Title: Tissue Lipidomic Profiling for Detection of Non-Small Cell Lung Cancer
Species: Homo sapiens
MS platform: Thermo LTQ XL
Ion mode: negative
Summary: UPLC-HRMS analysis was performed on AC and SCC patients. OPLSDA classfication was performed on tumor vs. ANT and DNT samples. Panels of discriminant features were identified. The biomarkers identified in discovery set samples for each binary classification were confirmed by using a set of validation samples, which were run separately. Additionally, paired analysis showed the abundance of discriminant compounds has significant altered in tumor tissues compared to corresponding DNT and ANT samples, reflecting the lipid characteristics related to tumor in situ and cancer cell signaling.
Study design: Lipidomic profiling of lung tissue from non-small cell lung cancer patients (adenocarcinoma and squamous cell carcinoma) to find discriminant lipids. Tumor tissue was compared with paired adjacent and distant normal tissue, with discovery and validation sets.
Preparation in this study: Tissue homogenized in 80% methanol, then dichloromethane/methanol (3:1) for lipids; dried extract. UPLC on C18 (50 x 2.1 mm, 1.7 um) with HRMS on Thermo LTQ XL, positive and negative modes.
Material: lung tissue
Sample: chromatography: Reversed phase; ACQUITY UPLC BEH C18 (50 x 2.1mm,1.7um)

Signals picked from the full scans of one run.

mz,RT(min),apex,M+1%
117.0194,11.04,6.7e4,-
209.0826,11.04,5.5e4,-
714.5452,11.06,4.3e5,40
888.6235,11.06,9.6e4,-
125.0344,11.06,4.6e4,-
175.0251,11.08,5.3e4,-
114.9885,11.08,5.1e4,-
303.2331,11.08,4.7e4,-
117.0190,11.10,6.7e4,-
210.0666,11.10,4.9e4,-
770.5714,11.12,4.7e5,47
801.6298,11.12,8.7e4,-
184.0620,11.12,7.9e4,-
123.0551,11.12,6.6e4,-
716.5540,11.12,6.5e4,-
926.6356,11.14,3.8e5,55
1086.6728,11.18,5.4e5,59
812.5442,11.18,3.0e5,50
800.6268,11.18,1.4e5,-
817.6169,11.18,1.1e5,43
117.0195,11.18,7.3e4,-
126.0184,11.18,5.4e4,-
154.0135,11.20,6.3e4,-
144.0443,11.20,5.2e4,-
874.5133,11.20,4.9e4,-
157.0397,11.22,8.7e4,-
928.6416,11.22,7.4e4,-
125.0231,11.22,4.8e4,-
221.1542,11.22,4.6e4,-
820.5847,11.26,2.2e5,46
308.9843,11.26,8.7e4,-
680.5445,11.26,7.6e4,-
629.5484,11.26,6.7e4,-
227.0570,11.26,6.4e4,-
233.1543,11.28,7.3e4,-
869.6489,11.30,1.8e5,48
868.6470,11.30,1.8e5,-
852.6578,11.30,1.4e5,48
612.5578,11.30,1.2e5,55
769.9529,11.30,8.5e4,82
